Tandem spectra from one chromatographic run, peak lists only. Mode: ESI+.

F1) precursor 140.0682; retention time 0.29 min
strong (>30%): 140.0681
medium (5-30%): 123.0543 95.0585
weak (<5%): 121.0402 114.0856 113.0361 98.9824 96.0762

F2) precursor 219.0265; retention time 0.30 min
strong (>30%): 219.0269 159.0650 85.0288
weak (<5%): 160.0699 147.0738 144.1023 86.0313

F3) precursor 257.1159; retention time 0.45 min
strong (>30%): 173.9819 155.9758 132.1030
medium (5-30%): 193.0110 192.9769 184.0677 183.9747 153.0616 142.9563 140.9515 140.0029 134.1005 133.1049 132.9600 130.0478 98.9767 86.0981 81.0444

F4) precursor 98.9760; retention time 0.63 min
strong (>30%): 98.9758
weak (<5%): 80.9928

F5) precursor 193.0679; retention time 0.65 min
strong (>30%): 170.0661 136.0615
medium (5-30%): 179.0706 178.0791 173.9536 171.0659 171.0307 170.1065 170.0377 157.0282 156.9599 140.9966 137.0630 132.9569 132.0991 88.0213 86.0962 84.0827

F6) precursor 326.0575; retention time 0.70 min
strong (>30%): 326.0586
medium (5-30%): 318.0488 312.0623 310.1313 310.0731 300.0909 298.0459 288.0678 282.1342 268.1026 225.0060 214.9865 211.0376 201.0177 195.0565 154.0570 136.0428 130.0500

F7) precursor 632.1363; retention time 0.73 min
strong (>30%): 614.1593 613.1568 506.0971 355.0760 231.0449
medium (5-30%): 615.1511 485.1218 484.1235 378.0084 377.0644 362.0450 346.0392 345.0202 344.0227 288.0690 278.0720 185.0355 177.0344

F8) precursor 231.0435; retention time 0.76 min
strong (>30%): 231.0437 226.9442 215.1042 207.0210 190.9648 189.0123 186.0071 173.9664 173.0735 172.9649 157.0658 144.9796 142.9520 140.0021 139.0715 130.0513 116.9649 85.0285

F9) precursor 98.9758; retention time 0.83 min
strong (>30%): 98.9758
medium (5-30%): 99.0662 99.0420
weak (<5%): 97.9919

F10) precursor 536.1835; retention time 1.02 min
strong (>30%): 268.1041 137.0444 136.0625
medium (5-30%): 454.0714 269.0977 138.0441
weak (<5%): 494.2391 475.9039 459.4872 454.4950 385.0763 358.9699 354.1114 307.0521 270.0854 237.0213 159.0260 101.0183

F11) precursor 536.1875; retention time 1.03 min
strong (>30%): 268.1042 137.0473 136.0619
medium (5-30%): 270.1104 269.1089 269.0851
weak (<5%): 494.8028 487.9872 444.9899 433.0497 383.0083 333.0099 330.9366 300.9678 267.0025 238.0758 138.0462 137.0773

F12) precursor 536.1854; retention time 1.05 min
strong (>30%): 268.1042 137.0464 136.0620
medium (5-30%): 269.1121 269.0843
weak (<5%): 467.9524 430.7192 369.1114 325.3804 312.0446 288.0298 287.9656 278.0231 271.1198 270.0978 195.0033 159.0300 138.0518

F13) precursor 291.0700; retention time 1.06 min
strong (>30%): 291.0730 159.0299
medium (5-30%): 276.1527 251.0428 242.9944 231.0077 207.0184 204.1226 203.0230 189.0083 187.0656 185.9158 177.9947 160.0315 155.0220 144.9930 137.0416
weak (<5%): 160.0080

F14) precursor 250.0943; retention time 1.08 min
strong (>30%): 250.0918 136.0624
medium (5-30%): 212.9996 207.0151 189.0078 187.0185 176.9106 137.0664 120.0838
weak (<5%): 211.0199 205.1070 205.0064 204.0352 173.0904 135.0224 134.9976 100.9927 98.9745

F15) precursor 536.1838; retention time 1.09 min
strong (>30%): 268.1046 137.0457 136.0614
medium (5-30%): 269.1037 269.0940 138.0508
weak (<5%): 489.5304 480.0764 470.4629 442.0753 428.4119 426.1505 383.9665 272.0956 270.0926 237.9416 120.0157 119.0385

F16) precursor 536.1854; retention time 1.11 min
strong (>30%): 268.1038 137.0454 136.0624
medium (5-30%): 269.0892
weak (<5%): 473.0733 466.9864 438.0367 396.9799 320.7672 269.0222 250.0966 230.9889 208.0851 207.0024 176.0118 174.9961 138.0493 120.0397

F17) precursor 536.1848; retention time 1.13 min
strong (>30%): 268.1032 137.0455 136.0621
medium (5-30%): 269.0901
weak (<5%): 452.5300 422.1152 399.9590 366.0819 269.0475 268.0554 181.1354 169.7934 139.1244 138.0477 133.0460 119.0355 88.8925

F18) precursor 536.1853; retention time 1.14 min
strong (>30%): 268.1047 137.0456 136.0621
medium (5-30%): 269.0938
weak (<5%): 494.0399 474.5289 473.1150 443.5112 424.0931 390.0483 387.0242 272.0989 270.1035 257.2406 237.1900 188.9982 184.0221 138.0470

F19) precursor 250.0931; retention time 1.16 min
strong (>30%): 250.0952 136.0622
medium (5-30%): 207.0213 189.0059 137.0638 120.0855
weak (<5%): 232.0870 231.0648 225.0050 214.9712 213.9424 188.9150 163.0202 159.0043 152.0965 105.0699 100.9692 98.9750

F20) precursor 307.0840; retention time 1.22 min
strong (>30%): 231.0517 130.0488 84.0450
medium (5-30%): 299.0794 291.0644 257.0776 233.0533 227.0107 189.0094 179.0415 177.0284 170.0178 162.0186 146.0437 131.9945 131.0484 115.0143 76.0374

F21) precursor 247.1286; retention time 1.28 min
strong (>30%): 247.1323 136.0622
medium (5-30%): 232.1113 223.0097 207.0231 204.9768 177.0057 176.0304 162.9910 158.9729 142.9406 140.0023 119.0429 118.0871 98.9771
weak (<5%): 218.0333 201.1210 156.0715

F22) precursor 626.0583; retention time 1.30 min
strong (>30%): 626.0596
medium (5-30%): 622.0304 535.0205 465.9794 404.0318 318.0244 271.9901 271.9534 253.9767 250.0914 233.9654 232.0794 216.9006 154.9439 138.0744 137.0615 136.0611 125.0613

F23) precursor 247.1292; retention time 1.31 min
strong (>30%): 247.1305 136.0627
medium (5-30%): 230.1030 228.9983 222.9915 207.0184 204.9813 184.0949 177.0051 161.0114 158.9730 158.0102 142.9937 140.0069 118.0901 98.9764 87.1044 84.0477

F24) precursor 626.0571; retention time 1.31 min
strong (>30%): 626.0577
medium (5-30%): 498.0817 483.9771 465.9880 422.0413 405.0204 404.0215 394.9739 386.0261 330.9304 289.9939 278.9991 271.9645 232.9807 232.9521 232.0804 141.0530 136.0629

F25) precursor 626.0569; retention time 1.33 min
strong (>30%): 626.0575 404.0262
medium (5-30%): 623.0329 508.7449 483.9953 466.9934 465.9896 450.3739 386.0108 376.9752 351.9521 316.0143 271.9846 250.9676 243.9323 232.9543 136.9315 136.0622

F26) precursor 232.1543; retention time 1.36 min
strong (>30%): 232.1526 85.0292
medium (5-30%): 228.0020 206.0292 204.0569 192.9648 190.9185 188.9776 181.0156 174.0844 173.0809 169.9954 162.9910 145.0915 145.0358 142.9478 132.9626 131.9770

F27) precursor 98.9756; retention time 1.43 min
strong (>30%): 98.9754
weak (<5%): 90.9456

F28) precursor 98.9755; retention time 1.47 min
strong (>30%): 98.9748
weak (<5%): 90.9458

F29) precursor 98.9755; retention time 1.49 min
strong (>30%): 98.9755
weak (<5%): 97.9655

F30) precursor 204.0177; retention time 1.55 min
strong (>30%): 195.0192 176.9859 158.9991 158.9721 156.9754 121.9673 98.9756
medium (5-30%): 186.0054 166.0639 163.0181 162.9828 158.9495 156.9007 148.0608 133.0869 116.9857 102.9679 84.9586

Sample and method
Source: Mus musculus
Acquired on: Bruker impact HD (Q-TOF)
Study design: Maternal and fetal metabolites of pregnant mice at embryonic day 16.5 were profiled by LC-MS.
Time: embryonic day 16.5
Data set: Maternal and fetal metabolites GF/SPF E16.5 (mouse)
